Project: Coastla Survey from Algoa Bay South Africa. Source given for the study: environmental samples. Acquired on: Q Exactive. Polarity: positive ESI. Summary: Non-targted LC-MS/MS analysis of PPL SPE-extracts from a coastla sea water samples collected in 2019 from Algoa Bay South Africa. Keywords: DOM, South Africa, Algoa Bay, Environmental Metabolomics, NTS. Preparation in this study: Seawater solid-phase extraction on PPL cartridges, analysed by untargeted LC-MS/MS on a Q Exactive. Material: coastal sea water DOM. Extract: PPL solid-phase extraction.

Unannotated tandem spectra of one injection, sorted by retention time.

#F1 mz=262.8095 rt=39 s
mass: [80.9483, 84.9602, 102.9706, 123.0806, 131.0861, 132.9027, 133.1011, 142.9386, 145.1012, 157.1015, 161.0962, 164.9205, 165.0914, 171.1158, 173.1331, 175.0760, 175.1113, 176.9380, 189.1277, 199.1128, 203.1072, 203.1434, 204.9337, 206.8701, 216.9006, 217.1224, 217.1589, 224.8818, 228.9002, 234.9455, 240.9096, 245.1171, 245.1544, 246.9109, 252.9537, 256.8947]
intensity: [34, 206, 72, 33, 28, 169, 34, 403, 30, 45, 59, 1000, 31, 45, 39, 47, 62, 40, 31, 43, 53, 62, 97, 49, 54, 91, 34, 30, 39, 38, 49, 34, 39, 34, 40, 34]

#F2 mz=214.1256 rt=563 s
mass: [102.0011, 214.1258]
intensity: [1000, 395]

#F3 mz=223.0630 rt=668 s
mass: [75.1088, 91.0581, 93.0706, 110.0718, 112.0875, 114.1034, 138.1030, 163.1118, 164.0820, 164.1173, 177.1129, 201.9687, 205.1229, 207.0309, 223.0636]
intensity: [94, 159, 100, 131, 196, 106, 174, 182, 142, 98, 193, 115, 155, 250, 1000]
